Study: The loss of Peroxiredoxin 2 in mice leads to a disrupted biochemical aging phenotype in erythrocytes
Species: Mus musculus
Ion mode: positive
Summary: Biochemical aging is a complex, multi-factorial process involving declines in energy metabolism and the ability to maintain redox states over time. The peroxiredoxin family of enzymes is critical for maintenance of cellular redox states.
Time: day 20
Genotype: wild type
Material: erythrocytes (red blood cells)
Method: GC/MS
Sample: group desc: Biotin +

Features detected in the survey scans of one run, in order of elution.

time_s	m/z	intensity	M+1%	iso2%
673	74.6	6.1e4	-	-
674	208.1	1.8e5	-	-
675	320.1	6.7e4	-	-
675	221.2	6.3e4	-	-
675	209.2	1.0e5	-	-
675	72.3	8.1e4	-	-
675	193.1	6.0e4	-	-
678	149.1	9.0e4	-	-
678	148.1	7.4e4	-	-
678	133.1	7.3e4	-	-
679	77.0	6.7e4	-	-
681	114.8	8.4e4	-	-
681	300.1	6.2e4	-	-
681	130.3	2.1e5	-	-
681	95.2	6.5e4	-	-
681	146.3	2.4e5	-	-
681	130.0	1.9e5	-	-
681	299.0	1.3e5	-	-
681	311.4	1.3e5	-	-
681	71.2	1.2e5	-	-
681	83.1	1.2e5	-	-
681	96.1	9.9e4	-	-
681	143.1	9.8e4	-	-
681	59.1	9.7e4	-	-
681	269.2	9.1e4	-	-
681	185.4	8.2e4	-	-
681	95.0	7.7e4	-	-
681	84.2	7.2e4	-	-
681	61.0	6.8e4	-	-
681	159.2	6.5e4	-	-
681	70.2	6.3e4	-	-
681	69.1	2.5e5	-	-
681	57.1	2.0e5	-	-
681	133.1	1.7e5	-	-
681	312.2	1.7e5	-	-
681	201.3	1.3e5	24	-
681	56.1	1.1e5	-	-
681	115.3	1.0e5	-	-
681	285.2	8.2e4	-	-
681	98.2	8.0e4	-	-
681	66.6	7.5e4	-	-
681	86.1	7.3e4	-	-
681	328.0	7.2e4	-	-
681	70.8	6.9e4	-	-
681	58.1	6.9e4	-	-
681	134.1	6.5e4	-	-
682	96.9	7.2e4	-	-
682	93.1	7.0e4	-	-
683	281.3	8.9e4	-	-
684	204.2	6.3e4	-	-
684	205.9	8.8e4	-	-
684	148.1	7.6e4	-	-
684	217.2	6.8e4	-	-
685	77.1	8.5e4	-	-
687	267.1	5.9e4	-	-
688	206.6	2.1e5	-	-
688	209.1	9.6e4	-	-
689	66.2	7.5e4	-	-
689	148.2	8.7e4	-	-
690	58.8	6.2e4	-	-
690	146.4	6.3e4	-	-
692	204.2	1.2e5	-	-
692	319.3	1.0e5	-	-
692	265.2	6.9e4	-	-
693	72.0	1.1e5	-	-
693	315.2	9.9e4	32	-
693	93.0	7.1e4	-	-
693	215.1	6.7e4	-	-
693	299.2	1.7e5	-	-
693	146.2	6.8e4	-	-
694	456.3	7.3e4	43	-
694	441.1	6.9e4	27	-
694	206.3	1.4e5	-	-
694	318.9	5.9e4	-	-
694	320.2	1.9e5	35	-
694	149.2	8.4e4	-	-
694	96.1	7.3e4	-	-
694	129.0	7.3e4	-	-
694	221.0	6.2e4	-	-
695	191.2	2.1e5	19	-
695	205.2	1.4e5	-	-
695	189.3	1.0e5	-	-
695	319.7	8.4e4	-	-
695	221.2	6.4e4	-	-
695	72.1	7.4e4	-	-
696	177.1	6.0e4	-	-
697	70.1	1.9e5	-	-
697	134.1	1.4e5	-	-
697	135.2	7.4e4	-	-
697	215.3	7.2e4	-	-
697	77.1	2.3e5	-	-
697	78.1	2.0e5	-	-
697	104.1	2.0e5	-	-
697	117.1	1.5e5	-	-
697	69.1	1.4e5	-	-
697	74.1	1.4e5	-	-
697	56.2	1.3e5	-	-
697	54.7	1.3e5	-	-
697	67.2	1.2e5	-	-
697	65.0	1.1e5	-	-
